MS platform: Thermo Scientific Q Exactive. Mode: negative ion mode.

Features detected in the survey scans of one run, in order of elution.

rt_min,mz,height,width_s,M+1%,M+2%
17.65,713.973,5.8e5,3,-,-
17.65,865.997,3.6e5,6,-,-
17.65,521.970,3.4e5,3,-,-
17.65,166.984,3.3e5,6,-,-
17.65,860.937,3.1e5,4,-,-
17.65,469.423,2.8e5,15,-,-
17.65,262.876,2.4e5,6,-,-
17.65,899.013,6.4e5,9,-,-
17.65,822.980,5.1e5,4,-,-
17.65,362.982,4.2e5,4,-,-
17.65,157.123,3.3e5,5,-,-
17.65,759.966,3.1e5,3,-,-
17.65,323.003,2.1e5,8,-,-
17.66,756.040,1.4e6,16,-,-
17.66,809.524,1.2e6,10,-,-
17.66,951.994,5.2e5,6,-,-
17.66,829.991,4.4e5,5,-,-
17.66,785.016,3.2e5,7,-,-
17.66,941.016,3.2e5,2,-,-
17.66,526.988,3.2e5,3,-,-
17.66,82.003,6.9e5,4,-,-
17.66,673.974,6.1e5,4,-,-
17.66,767.982,3.5e5,2,-,-
17.67,735.007,1.4e6,23,-,-
17.67,468.707,7.9e5,5,-,-
17.67,747.989,7.1e5,2,-,-
17.67,973.027,7.1e5,2,-,-
17.67,386.737,5.9e5,29,-,-
17.67,646.018,5.1e5,8,-,-
17.67,810.025,5.0e5,3,-,-
17.67,389.006,4.9e5,2,-,-
17.67,795.976,4.7e5,2,-,-
17.67,928.034,4.7e5,2,-,-
17.67,682.026,4.5e5,2,-,-
17.67,881.050,4.3e5,3,-,-
17.67,893.953,3.5e5,3,-,-
17.67,386.783,1.6e6,7,-,-
17.67,850.024,1.5e6,16,29,-
17.67,674.038,8.9e5,15,-,-
17.67,869.991,8.0e5,11,-,-
17.67,692.973,7.6e5,29,-,-
17.67,944.007,6.9e5,5,-,-
17.67,120.038,4.9e5,2,-,-
17.67,911.494,4.6e5,5,-,-
17.67,688.945,4.4e5,2,-,-
17.67,741.006,4.2e5,6,-,-
17.67,879.546,4.1e5,4,-,-
17.67,992.996,3.5e5,6,-,-
17.68,686.519,1.5e6,15,-,-
17.68,727.521,1.5e6,26,-,-
17.68,932.026,7.4e5,15,-,-
17.68,796.961,4.3e5,5,-,-
17.68,97.027,3.6e5,3,-,-
17.68,906.999,3.4e5,3,-,-
17.68,952.494,3.1e5,3,-,-
17.68,706.985,4.2e5,2,-,-
17.69,920.046,6.2e5,9,-,-
17.69,896.020,6.1e5,2,55,-
17.69,881.973,5.4e5,3,70,-
17.69,361.993,4.8e5,2,-,-
17.69,493.492,4.2e5,3,-,-
17.69,961.549,3.2e5,4,-,-
17.69,673.997,3.2e5,4,-,-
17.69,488.984,3.1e5,5,-,-
17.69,734.970,3.0e5,5,-,-
17.69,472.037,4.3e5,5,-,-
17.69,471.985,3.3e5,2,-,-
17.70,156.928,3.0e5,5,-,-
17.70,805.029,8.1e5,11,-,-
17.70,759.469,3.9e5,2,-,-
17.70,282.975,2.7e5,2,-,-
17.70,554.490,2.4e5,9,-,-
17.71,82.003,5.7e5,1,-,-
17.71,660.990,3.1e5,2,-,-
17.71,157.054,2.4e5,6,-,-
17.71,142.074,7.7e5,7,-,-
17.71,891.527,7.1e5,11,-,-
17.71,673.973,5.3e5,3,-,-
17.71,682.025,4.9e5,1,-,-
17.71,736.008,4.2e5,4,-,-
17.71,509.988,3.7e5,3,-,-
17.71,636.494,2.8e5,3,-,-
17.72,587.475,3.2e5,2,-,-
17.72,130.088,1.1e6,3,-,-
17.72,788.490,7.5e5,5,-,-
17.72,723.025,6.2e5,4,-,-
17.72,973.528,3.8e5,5,-,-
17.72,712.965,3.1e5,2,-,-
17.73,862.506,8.0e5,8,-,-
17.73,583.482,6.6e5,2,-,-
17.73,874.486,6.5e5,1,-,-
17.73,870.492,5.7e5,9,91,-
17.73,922.972,5.1e5,8,-,-
17.73,551.445,4.3e5,6,-,-
17.73,591.970,4.2e5,11,-,-
17.73,805.530,4.1e5,2,-,-
17.73,662.011,3.7e5,4,-,-
17.73,963.976,3.5e5,2,-,-
17.73,981.517,3.2e5,2,-,-
17.73,933.026,3.1e5,3,-,-
17.73,157.123,3.0e5,2,-,-
17.73,387.268,1.5e6,4,-,-
17.73,610.970,1.5e6,50,-,-
17.73,694.005,1.4e6,19,61,-
17.73,776.008,1.3e6,15,-,-
17.73,880.047,1.3e6,27,-,-
17.73,563.013,1.3e6,5,-,-
17.73,858.011,9.4e5,5,69,-
17.73,986.011,8.9e5,26,-,-
17.73,469.352,8.0e5,4,-,-
17.73,706.988,5.4e5,5,-,-
17.73,892.027,4.0e5,3,-,-
17.73,633.540,3.9e5,2,-,-
17.73,764.528,3.8e5,4,-,-
17.73,128.005,2.8e5,5,-,-
17.74,838.544,8.8e5,2,-,-
17.74,821.504,8.1e5,5,-,-
17.74,747.488,7.6e5,7,-,-
17.74,82.003,6.2e5,2,-,-
17.74,742.993,6.2e5,3,-,-
17.74,703.012,4.6e5,2,-,-
17.74,693.962,3.3e5,2,-,-
17.74,139.725,2.6e5,6,-,-
17.74,920.546,3.9e5,2,-,-
17.74,676.992,3.3e5,16,-,-
17.75,705.986,1.6e6,29,-,-
17.75,183.014,3.4e5,7,-,-
17.75,645.518,1.2e6,25,-,-
17.75,305.224,8.4e5,3,-,-
17.75,735.507,7.4e5,8,-,-
17.75,940.013,5.5e5,3,-,-
17.75,818.011,3.8e5,7,-,-
17.75,969.036,3.4e5,2,-,-
17.75,511.026,3.3e5,3,-,-
17.76,903.507,5.6e5,6,-,-
17.76,561.975,4.9e5,2,-,-
17.76,554.040,4.6e5,3,-,-
17.76,213.086,4.2e5,2,-,-
17.76,387.313,4.0e5,3,-,-
17.76,987.011,3.3e5,3,-,-
17.76,717.045,1.2e6,26,-,-
17.76,612.002,8.6e5,7,42,-
17.76,751.481,7.5e5,2,-,-
17.76,932.528,5.9e5,2,-,-
17.76,592.030,4.4e5,5,-,-
17.76,674.539,4.1e5,3,-,-
17.76,788.991,3.3e5,3,-,-
17.77,961.047,1.6e6,26,-,-
17.77,386.786,1.6e6,4,-,-
17.77,891.025,1.2e6,11,-,-
17.77,838.043,1.2e6,6,-,-
17.77,304.820,9.8e5,29,-,-
17.77,468.705,8.2e5,6,-,-
17.77,728.022,6.8e5,2,-,-
17.77,723.026,6.6e5,5,-,-
17.77,846.030,5.8e5,12,28,-
17.77,955.986,5.2e5,2,-,-
17.77,550.619,4.5e5,4,-,-
17.77,900.013,3.5e5,2,-,-
17.77,468.642,3.1e5,17,-,-
17.77,143.023,1.1e6,53,-,-
17.77,710.480,5.7e5,2,-,-
17.78,893.953,3.7e5,2,-,-
17.78,652.962,3.3e5,2,-,-
17.78,545.972,6.1e5,2,-,-
17.78,706.487,6.0e5,5,-,-
17.78,654.003,3.5e5,2,-,-
17.79,665.485,8.2e5,2,-,-
17.79,594.962,4.3e5,2,-,-
17.79,817.511,6.3e5,2,-,-
17.79,928.033,4.1e5,2,-,-
17.79,141.956,3.2e5,6,-,-
17.80,824.996,7.7e5,3,-,-
17.80,887.030,6.5e5,1,-,-
17.80,919.982,5.9e5,4,27,-
17.80,940.514,5.2e5,3,-,-
17.80,469.357,5.5e5,5,-,-
17.80,602.977,4.7e5,2,-,-
17.80,563.515,4.1e5,2,-,-
17.80,784.496,3.4e5,2,-,-
17.80,854.018,2.6e5,3,-,-
17.80,960.480,2.4e5,3,-,-
17.81,828.990,1.4e6,9,-,-
17.81,653.506,5.2e5,5,-,-
17.81,723.528,4.9e5,2,-,-
17.81,387.271,1.3e6,5,-,-
17.81,910.992,9.0e5,12,-,-
17.81,717.966,8.4e5,10,20,-
17.81,783.995,8.1e5,3,-,-
17.81,82.003,7.7e5,5,-,-
17.81,742.993,7.6e5,4,-,-
17.81,776.510,7.3e5,3,-,-
17.81,142.075,7.3e5,3,-,-
17.81,788.490,6.5e5,2,-,-
17.81,758.968,6.4e5,5,-,-
17.81,795.975,4.9e5,5,-,-
17.81,800.471,4.1e5,4,-,-
17.81,708.947,3.7e5,3,-,-
17.81,889.959,3.7e5,3,-,-
17.81,837.479,3.4e5,2,-,-
